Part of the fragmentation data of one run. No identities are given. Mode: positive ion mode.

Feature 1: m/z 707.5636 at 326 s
707.5650 100
689.3770 1
648.4906 27
621.3466 1
524.4985 14
518.4869 2
500.4814 1
494.4897 2
184.0711 1

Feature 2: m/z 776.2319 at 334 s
776.2274 100
741.1911 14
717.4412 13
711.5328 3
652.4638 14
593.4498 9
571.4656 4
528.4736 23
519.1368 4
506.4878 2
503.1034 17
445.1178 28
429.0872 28
415.0342 4
389.1129 3
371.0992 45
359.0283 3
355.0684 42
341.0165 17
299.0620 4
297.0820 7
281.0497 17
266.9967 6
223.0630 6
221.0816 2
184.0703 6
147.0640 2
146.9806 3

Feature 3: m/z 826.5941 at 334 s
826.5906 69
808.5816 100
767.4580 3
643.4666 3
184.0722 26

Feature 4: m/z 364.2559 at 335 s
364.2563 100
355.7477 18
355.2498 45
347.3152 6
250.2513 20
239.1362 4
184.0725 10
180.9559 6
162.9460 23
151.0983 4
136.9284 9
118.9227 13

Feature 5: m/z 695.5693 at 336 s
695.5642 100
636.4905 33
635.4957 1
580.5366 1
512.5000 15
506.4902 1
488.4778 1
482.4887 2

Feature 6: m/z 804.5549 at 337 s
804.5530 100
787.5305 3
786.5975 5
745.4713 1
731.4659 1
621.4799 1
222.1823 1
221.1793 4
220.1762 11
219.1728 10
184.0721 17

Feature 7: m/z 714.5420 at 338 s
714.5479 100
712.7653 1
685.5037 1
655.4755 18
655.4277 1
654.4933 1
654.4688 4
531.4816 8
531.4404 1
530.4860 6
529.4802 7
528.4689 1
283.2608 1
184.0723 2
146.9805 1

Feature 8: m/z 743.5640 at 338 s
743.5598 100
741.1682 1
684.4924 16
683.4801 1
560.4982 13
538.5188 1
185.0751 1
184.0724 7

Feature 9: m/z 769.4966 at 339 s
769.4999 100
751.5646 3
712.5392 3
711.5396 81
710.5533 2
710.5028 10
652.4648 34
586.5172 13
586.4858 3
528.4697 6
219.1738 2
185.0748 3
184.0722 15

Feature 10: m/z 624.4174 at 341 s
624.4135 100
473.3566 13
119.0810 1
74.0982 13

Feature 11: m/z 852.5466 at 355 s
852.5480 100
834.5984 76
793.4733 11
748.5385 2
669.4836 14
184.0728 25

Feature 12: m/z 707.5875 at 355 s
707.5830 100
689.5719 2
188.0820 1
187.0800 4
186.0767 15
185.0754 12
184.0718 23
124.9980 1

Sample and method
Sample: run type: pooled QC
Data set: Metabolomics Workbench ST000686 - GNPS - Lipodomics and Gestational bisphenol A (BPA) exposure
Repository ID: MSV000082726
